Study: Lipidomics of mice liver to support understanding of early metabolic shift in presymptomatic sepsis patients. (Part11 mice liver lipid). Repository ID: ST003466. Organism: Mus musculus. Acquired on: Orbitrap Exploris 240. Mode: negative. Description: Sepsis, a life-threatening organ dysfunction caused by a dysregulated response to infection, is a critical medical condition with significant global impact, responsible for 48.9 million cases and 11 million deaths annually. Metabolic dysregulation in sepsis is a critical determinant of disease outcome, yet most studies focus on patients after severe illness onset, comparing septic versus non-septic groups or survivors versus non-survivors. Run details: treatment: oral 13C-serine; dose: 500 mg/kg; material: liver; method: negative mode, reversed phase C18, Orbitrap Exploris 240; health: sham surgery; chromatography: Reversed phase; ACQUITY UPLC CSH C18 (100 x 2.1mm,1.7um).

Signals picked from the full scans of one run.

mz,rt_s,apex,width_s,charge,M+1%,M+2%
255.822,384,1.3e5,16,-,-,-
257.819,386,1.3e5,18,-,-,-
221.842,387,2.9e5,25,-,-,-
207.837,387,1.7e5,24,-,-,-
205.840,387,1.6e5,29,-,-,-
494.106,387,7.8e4,15,-,-,-
261.892,387,1.1e5,12,-,-,-
259.934,388,6.5e4,9,-,-,-
898.481,389,1.2e5,8,-,-,-
209.834,389,7.2e4,11,-,-,-
892.465,389,1.8e5,9,1,59,-
897.548,389,1.0e5,3,-,-,-
700.803,389,6.6e4,7,-,-,-
830.494,390,3.9e5,7,1,41,-
775.141,390,1.7e5,5,-,-,-
831.045,390,8.7e4,5,-,-,-
820.465,390,7.8e4,5,-,-,-
424.911,390,7.3e4,10,-,-,-
768.791,390,5.8e4,7,-,-,-
733.481,391,1.6e5,12,1,47,-
876.575,391,1.6e5,8,-,-,-
960.452,391,1.6e5,7,-,-,-
781.065,391,1.5e5,7,1,53,-
662.109,391,1.3e5,7,-,-,-
867.125,391,1.3e5,4,-,-,-
813.192,391,1.2e5,7,-,-,-
768.188,391,1.2e5,7,-,-,-
812.117,391,1.0e5,4,-,-,-
899.485,391,9.2e4,3,-,-,-
834.115,391,8.1e4,4,-,-,-
592.837,391,6.1e4,14,-,-,-
849.123,391,3.9e5,5,1,78,47
868.048,391,3.2e5,5,1,66,67
754.177,391,2.5e5,5,-,-,-
841.071,391,2.0e5,4,1,70,53
773.533,391,1.9e5,9,-,-,-
816.070,391,1.7e5,4,1,81,-
842.147,391,1.7e5,6,-,-,-
843.149,391,1.7e5,7,-,-,-
844.147,391,1.6e5,6,-,-,-
869.125,391,9.0e4,5,-,-,-
804.478,391,8.7e4,7,-,-,-
812.523,391,7.9e4,4,-,-,-
456.862,391,7.3e4,19,-,-,-
731.176,392,3.0e5,7,-,-,-
851.563,392,2.3e5,7,-,-,-
742.155,392,2.2e5,7,1,76,57
766.094,392,1.2e5,4,-,-,-
523.081,392,9.9e4,7,-,-,-
663.107,392,9.7e4,5,-,-,-
785.059,392,8.9e4,5,-,-,-
774.507,393,2.2e5,7,1,49,-
201.071,393,2.2e5,6,-,-,-
878.076,393,1.8e5,5,1,67,66
486.882,393,9.1e4,13,-,-,-
514.893,393,7.9e4,14,-,-,-
553.232,393,7.8e4,6,-,-,-
838.560,393,1.8e5,7,1,51,-
808.533,393,1.2e5,7,-,-,-
783.060,393,1.1e5,8,-,-,-
783.099,393,1.0e5,5,-,-,-
611.132,393,9.9e4,7,-,-,-
790.515,393,9.8e4,8,-,-,-
227.494,393,9.4e4,7,-,-,-
418.894,393,8.7e4,17,-,-,-
868.531,394,2.4e5,8,1,62,-
203.074,394,2.3e5,5,-,-,-
661.109,394,2.1e5,6,-,-,-
732.176,394,1.9e5,7,-,-,-
594.060,394,1.6e5,4,-,-,-
638.834,394,1.6e5,18,-,-,-
930.502,394,1.4e5,7,-,-,-
567.088,394,1.4e5,6,1,55,-
378.857,394,9.9e4,14,-,-,-
316.887,394,9.5e4,14,-,-,-
492.108,394,7.7e4,6,-,-,-
576.801,394,6.7e4,9,-,-,-
300.902,394,6.7e4,20,-,-,-
356.923,395,1.1e5,13,-,-,-
310.870,395,1.1e5,13,-,-,-
246.965,395,1.0e5,9,-,-,-
1008.149,395,8.4e4,3,-,-,-
378.918,396,2.3e5,21,-,-,-
570.846,396,2.0e5,19,-,-,-
339.200,396,1.4e5,18,-,-,-
440.910,396,8.1e4,8,-,-,-
424.911,396,8.0e4,6,-,-,-
214.783,396,7.7e4,5,-,-,-
299.919,396,6.4e4,7,-,-,-
235.926,397,3.0e5,5,-,-,-
215.868,397,3.0e5,6,-,-,-
225.897,397,2.5e5,5,-,-,-
217.865,397,2.3e5,5,-,-,-
544.194,397,2.0e5,6,-,-,-
446.845,397,1.3e5,12,-,-,-
856.532,397,1.3e5,7,1,60,-
229.874,397,1.0e5,11,-,-,-
624.205,397,9.3e4,7,-,-,-
231.917,397,9.2e4,7,-,-,-
228.846,397,8.0e4,5,-,-,-
227.894,397,7.3e4,8,-,-,-
778.516,397,7.0e4,7,-,-,-
352.854,397,6.7e4,5,-,-,-
555.229,397,6.3e4,4,-,-,-
632.816,397,6.0e4,6,-,-,-
367.906,397,5.9e4,5,-,-,-
531.238,397,5.9e4,5,-,-,-
590.332,397,3.9e5,7,-,-,-
249.978,397,3.3e5,5,-,-,-
239.949,397,2.6e5,5,-,-,-
421.226,397,2.4e5,7,-,-,-
931.678,397,1.8e5,7,1,67,-
590.197,397,1.6e5,7,1,52,81
229.921,397,1.5e5,6,-,-,-
598.307,397,1.2e5,9,-,-,-
560.211,397,1.1e5,5,-,-,-
554.221,397,1.1e5,4,-,-,-
599.229,397,9.8e4,4,-,-,-
241.946,397,9.3e4,6,-,-,-
561.374,397,8.6e4,5,-,-,-
531.350,397,8.2e4,5,-,-,-
365.884,397,7.6e4,7,-,-,-
514.833,397,6.9e4,6,-,-,-
322.887,397,6.8e4,7,-,-,-
489.828,397,6.7e4,5,-,-,-
305.917,397,6.7e4,7,-,-,-
644.850,397,6.5e4,9,-,-,-
579.224,397,6.2e4,4,-,-,-
544.350,397,6.2e4,5,-,-,-
600.225,398,3.2e5,5,1,44,71
887.671,398,2.2e5,5,1,58,20
248.960,398,2.0e5,8,-,-,-
563.334,398,1.9e5,9,1,38,29
226.966,398,1.6e5,10,-,-,-
610.254,398,1.4e5,6,1,38,37
208.977,398,1.4e5,30,-,-,-
246.852,398,1.1e5,6,-,-,-
239.903,398,1.1e5,11,-,-,-
519.327,398,9.9e4,6,1,36,-
250.847,398,8.3e4,7,-,-,-
368.889,398,6.9e4,7,-,-,-
560.819,398,6.7e4,7,-,-,-
394.891,398,6.0e4,7,-,-,-
343.994,399,1.6e5,12,-,-,-
485.272,399,1.2e5,4,-,-,-
514.276,399,1.1e5,7,1,45,-
486.279,399,1.0e5,4,1,43,-
430.860,399,9.0e4,7,-,-,-
530.270,399,8.2e4,4,1,53,-
232.915,399,7.6e4,8,-,-,-
512.166,399,6.9e4,10,-,-,-
294.954,399,6.8e4,5,-,-,-
362.934,399,6.3e4,10,-,-,-
248.849,399,1.3e5,6,-,-,-
545.346,399,1.3e5,6,1,32,-
572.196,399,1.2e5,5,-,-,-
524.849,399,7.3e4,7,-,-,-
204.957,399,7.2e4,8,-,-,-
554.869,399,6.8e4,7,-,-,-
274.960,400,1.3e5,8,-,-,-
290.934,400,5.9e4,6,-,-,-
597.304,401,3.6e5,8,-,-,-
945.511,401,6.9e4,4,-,-,-
605.381,401,6.6e4,7,-,-,-
815.555,402,2.3e5,7,-,-,-
877.524,402,1.4e5,5,-,-,-
1184.481,402,1.2e5,3,1,50,-
1246.453,402,9.9e4,3,-,-,-
543.225,402,8.2e4,9,-,-,-
737.537,402,7.4e4,5,-,-,-
211.949,402,6.7e4,8,-,-,-
1132.468,403,1.2e5,17,-,-,-
1179.465,403,1.2e5,5,-,-,-
1040.479,403,9.7e4,5,-,-,-
978.506,403,7.3e4,3,-,-,-
960.476,403,6.8e4,5,-,-,-
1052.524,403,6.7e4,3,-,-,-
467.189,403,6.2e4,7,-,-,-
1042.490,403,1.0e5,10,-,-,-
1142.491,403,9.2e4,2,-,-,-
1070.494,403,8.8e4,3,-,-,-
993.492,403,7.7e4,5,-,-,-
257.955,403,6.1e4,5,-,-,-
911.517,403,5.8e4,5,-,-,-
877.214,404,1.7e5,5,-,-,-
223.028,404,1.6e5,20,-,-,-
922.559,404,8.1e4,12,-,-,-
939.160,405,3.5e5,5,1,71,60
727.107,405,3.0e5,6,1,53,-
712.492,405,2.5e5,6,1,40,-
983.527,405,1.7e5,10,-,-,-
878.215,405,1.6e5,8,-,-,-
972.492,405,1.4e5,13,-,-,-
869.555,405,1.3e5,9,-,-,-
1000.490,405,1.1e5,11,-,-,-
1037.493,405,1.1e5,13,-,-,-
344.135,405,8.0e4,6,-,-,-
1051.515,405,7.1e4,6,-,-,-
203.074,405,2.3e5,8,-,-,-
910.555,405,2.1e5,6,-,-,-
1056.538,405,1.7e5,10,-,-,-
1109.474,405,1.3e5,10,-,-,-
863.537,405,8.8e4,13,1,77,-
445.238,405,7.6e4,9,-,-,-
507.294,405,7.1e4,25,-,-,-
791.543,406,1.6e5,9,-,-,-
879.214,406,1.4e5,4,-,-,-
313.078,406,9.8e4,19,-,-,-
212.637,406,8.5e4,9,-,-,-
491.359,407,3.9e5,17,1,38,-
239.060,407,1.9e5,15,-,-,-
729.106,407,1.5e5,5,-,-,-
417.207,407,1.1e5,9,-,-,-
1006.483,407,7.7e4,10,-,-,-
1001.491,407,7.6e4,9,-,-,-
212.888,407,7.4e4,5,-,-,-
607.328,407,3.0e5,26,-,-,-
984.539,407,2.2e5,12,1,55,-
998.495,407,1.7e5,12,1,87,-
465.247,407,1.4e5,20,-,-,-
565.281,407,1.4e5,28,-,-,-
212.894,407,8.9e4,8,-,-,-
868.466,407,8.0e4,10,-,-,-
227.493,407,7.8e4,9,-,-,-
801.125,407,7.4e4,5,-,-,-
988.542,408,1.8e5,13,-,-,-
806.495,408,1.8e5,8,1,54,-
212.644,408,1.4e5,8,-,-,-
522.195,408,1.2e5,9,-,-,-
277.184,408,8.3e4,18,-,-,-
449.312,408,7.6e4,12,-,-,-
1050.511,408,2.3e5,13,-,-,-
1055.534,408,2.0e5,12,-,-,-
1041.486,408,1.7e5,8,-,-,-
201.071,408,1.7e5,10,-,-,-
1111.480,408,1.5e5,14,-,-,-
1032.528,408,1.4e5,14,1,72,-
997.502,408,1.1e5,12,-,-,-
300.013,408,9.5e4,24,-,-,-
1054.458,408,9.4e4,17,-,-,-
970.493,409,2.7e5,13,1,73,-
535.288,409,9.3e4,24,-,-,-
868.554,410,2.5e5,13,-,-,-
805.104,410,2.3e5,5,1,51,-
608.330,410,1.4e5,24,-,-,-
1004.491,410,1.2e5,4,-,-,-
1080.522,410,1.2e5,12,-,-,-
988.478,410,7.9e4,7,-,-,-
960.481,410,6.1e4,7,-,-,-
1110.475,410,3.0e5,13,-,-,-
803.105,410,2.7e5,7,-,-,-
804.105,410,2.3e5,5,-,-,-
1002.507,410,2.2e5,16,1,79,-
1038.480,410,2.1e5,14,1,68,54
1178.463,410,1.8e5,14,1,86,-
1064.480,410,1.6e5,16,1,90,83
904.526,410,1.6e5,12,-,-,-
992.487,410,1.3e5,13,1,58,31
1106.468,410,9.4e4,9,1,55,-
1112.482,410,8.8e4,13,-,-,-
495.244,410,8.8e4,26,-,-,-
973.494,410,8.0e4,5,-,-,-
770.512,410,7.8e4,3,-,-,-
989.546,410,7.6e4,7,-,-,-
1055.464,410,7.5e4,8,-,-,-
1052.523,410,6.8e4,4,-,-,-
1054.523,411,1.9e5,14,-,-,-
976.506,411,1.6e5,14,1,51,55
1070.496,411,8.5e4,12,-,-,-
751.532,411,6.1e4,5,-,-,-
1116.493,412,3.1e5,7,1,62,-
814.560,412,3.0e5,14,-,-,-
1246.453,412,8.6e4,8,-,-,-
1184.482,412,9.3e4,9,1,70,-
1133.475,412,7.7e4,8,1,68,-
1168.436,412,6.7e4,9,-,-,-
271.921,412,6.5e4,21,-,-,-
1128.459,412,5.8e4,4,-,-,-
228.960,413,2.6e5,23,-,-,-
750.529,413,1.3e5,7,-,-,-
258.952,413,9.3e4,14,-,-,-
203.978,413,6.0e4,23,-,-,-
252.997,414,2.9e5,23,-,-,-
313.054,414,1.0e5,22,-,-,-
1007.147,414,8.4e4,7,1,85,101
204.974,414,2.6e5,25,-,-,-
502.138,414,1.5e5,22,-,-,-
229.874,414,1.4e5,22,-,-,-
239.949,414,1.3e5,15,-,-,-
225.897,414,9.9e4,12,-,-,-
308.908,414,9.7e4,19,-,-,-
675.520,415,8.0e4,7,-,-,-
253.960,415,6.0e4,14,-,-,-
318.023,416,8.3e4,18,-,-,-
246.965,416,7.3e4,18,-,-,-
300.003,416,6.6e4,18,-,-,-
342.051,416,6.2e4,20,-,-,-
816.564,416,8.8e4,21,-,-,-
788.523,416,6.7e4,9,-,-,-
709.482,418,9.7e4,12,-,-,-
212.946,418,7.9e4,17,-,-,-
460.104,418,7.8e4,17,-,-,-
318.937,418,7.1e4,8,-,-,-
297.004,418,6.6e4,17,-,-,-
260.932,418,6.4e4,14,-,-,-
271.007,418,1.9e5,26,-,-,-
512.166,418,1.2e5,16,-,-,-
504.135,418,1.0e5,20,-,-,-
257.956,418,8.7e4,17,-,-,-
1210.497,418,7.9e4,9,-,-,-
893.564,419,1.6e5,9,1,50,-
986.471,419,1.3e5,11,-,-,-
203.074,419,9.0e4,7,-,-,-
885.550,419,6.9e4,8,1,50,-
1012.489,419,6.1e4,7,1,65,50
1106.536,419,5.9e4,9,1,60,-
1074.521,420,3.6e5,9,1,76,29
254.957,420,2.2e5,20,-,-,-
960.536,420,1.7e5,7,1,63,38
467.189,420,9.0e4,18,-,-,-
222.985,420,8.5e4,16,-,-,-
1038.550,420,7.0e4,8,1,61,-
1272.466,420,6.7e4,11,-,-,-
1090.494,420,6.4e4,9,1,90,-
968.174,420,6.1e4,10,-,-,-
877.125,420,5.8e4,14,-,-,-
1012.550,420,3.6e5,9,1,64,24
762.507,420,3.1e5,8,1,61,-
918.481,420,2.5e5,7,1,52,31
1142.510,420,1.9e5,9,1,55,33
990.555,420,1.0e5,10,1,97,42
1018.498,420,9.2e4,9,1,57,27
211.949,420,9.1e4,18,-,-,-
1080.471,420,6.8e4,9,1,60,60
212.954,420,6.6e4,8,-,-,-
1211.500,420,5.9e4,8,-,-,-
856.510,421,3.8e5,9,1,60,22
928.538,421,2.4e5,10,1,53,24
306.937,421,1.8e5,18,-,-,-
924.499,421,1.7e5,9,1,63,34
1204.478,421,1.5e5,6,1,48,28
996.505,421,1.4e5,9,-,-,-
987.475,421,1.1e5,10,-,-,-
1136.492,421,1.1e5,11,1,77,-
950.501,421,9.8e4,7,1,65,43
1028.523,421,9.7e4,9,1,74,-
1081.543,421,9.4e4,9,-,-,-
1010.553,421,7.9e4,9,1,57,-
1058.542,421,7.7e4,5,1,60,53
225.002,421,7.0e4,18,-,-,-
1004.523,421,6.8e4,9,1,38,-
362.934,421,6.5e4,13,-,-,-
750.506,422,1.0e5,8,1,41,-
932.496,422,8.7e4,7,1,52,-
295.043,422,6.1e4,12,-,-,-
348.984,422,8.7e4,17,-,-,-
494.106,422,8.4e4,20,-,-,-
248.960,423,8.9e4,21,-,-,-
543.224,423,7.3e4,16,-,-,-
712.492,424,1.3e5,9,1,58,-
274.960,424,8.3e4,20,-,-,-
288.936,424,2.3e5,21,-,-,-
446.905,426,5.9e4,11,-,-,-
372.901,426,1.8e5,20,-,-,-
502.859,426,1.3e5,20,-,-,-
226.966,426,6.6e4,21,-,-,-
508.876,427,1.2e5,9,-,-,-
570.846,427,1.1e5,12,-,-,-
248.900,427,1.1e5,19,-,-,-
321.904,427,7.7e4,18,-,-,-
242.943,428,3.8e5,20,-,-,-
440.889,428,2.2e5,19,-,-,-
310.931,428,1.8e5,11,-,-,-
294.885,428,1.1e5,20,-,-,-
638.834,428,7.5e4,10,-,-,-
576.863,428,7.4e4,8,-,-,-
898.087,428,3.7e5,3,1,54,36
896.089,428,3.1e5,5,1,76,-
205.840,428,2.5e5,9,-,-,-
906.118,428,2.3e5,4,1,70,80
207.837,428,2.2e5,10,-,-,-
215.868,428,2.1e5,19,-,-,-
378.918,428,1.4e5,13,-,-,-
217.866,428,1.4e5,17,-,-,-
261.892,428,1.3e5,20,-,-,-
255.822,428,1.3e5,11,-,-,-
257.819,428,1.2e5,12,-,-,-
229.921,428,1.1e5,20,-,-,-
434.872,428,9.7e4,20,-,-,-
209.834,428,8.8e4,9,-,-,-
231.917,428,8.2e4,9,-,-,-
263.889,428,8.0e4,20,-,-,-
888.059,428,7.7e4,3,1,74,60
886.061,428,6.9e4,4,-,-,-
218.817,428,6.1e4,6,-,-,-
701.297,429,1.6e5,7,1,53,25
859.198,429,1.1e5,6,1,72,65
221.842,429,3.3e5,19,-,-,-
844.532,429,1.9e5,7,1,44,-
906.501,429,9.6e4,6,1,45,-
